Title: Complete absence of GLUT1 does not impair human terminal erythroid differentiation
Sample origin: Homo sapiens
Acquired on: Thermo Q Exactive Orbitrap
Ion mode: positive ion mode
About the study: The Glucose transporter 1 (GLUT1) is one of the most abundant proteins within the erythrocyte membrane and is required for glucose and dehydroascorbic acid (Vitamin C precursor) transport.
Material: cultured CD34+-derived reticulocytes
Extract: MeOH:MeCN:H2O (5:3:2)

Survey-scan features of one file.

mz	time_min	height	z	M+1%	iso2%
259.894	0.24	9.2e3	-	-	-
91.006	0.24	8.0e3	-	-	-
112.040	0.24	7.3e3	-	-	-
122.060	0.25	8.6e3	-	-	-
91.051	0.26	1.0e4	-	-	-
146.081	0.26	8.7e3	-	-	-
111.010	0.28	9.8e3	-	-	-
213.159	0.28	7.6e3	-	-	-
103.039	0.29	7.6e3	-	-	-
111.520	0.30	9.8e3	-	-	-
129.958	0.30	7.8e3	-	-	-
217.958	0.31	1.0e4	-	-	-
151.949	0.31	8.9e3	-	-	-
97.010	0.31	1.3e4	-	-	-
187.960	0.31	1.0e4	-	-	-
78.501	0.31	9.6e3	-	-	-
447.116	0.31	9.1e3	-	-	-
556.172	0.31	7.2e3	-	-	-
684.201	0.32	1.1e4	-	-	-
101.012	0.33	1.0e4	-	-	-
149.953	0.34	1.5e4	-	-	-
79.520	0.34	1.1e4	-	-	-
183.138	0.34	1.1e4	-	-	-
313.273	0.34	1.0e4	-	-	-
99.532	0.34	9.6e3	-	-	-
142.097	0.34	7.4e3	-	-	-
152.070	0.35	8.2e3	-	-	-
195.138	0.35	8.0e3	-	-	-
115.964	0.36	1.6e5	-	-	-
160.972	0.36	1.4e4	-	-	-
166.943	0.36	8.5e3	-	-	-
156.974	0.36	7.9e3	-	-	-
97.010	0.37	1.4e4	-	-	-
119.086	0.38	9.3e3	-	-	-
74.069	0.38	8.0e3	-	-	-
130.017	0.38	7.8e3	-	-	-
152.962	0.39	7.9e3	-	-	-
173.117	0.41	9.7e3	-	-	-
269.211	0.41	9.6e3	-	-	-
760.220	0.41	9.3e3	-	-	-
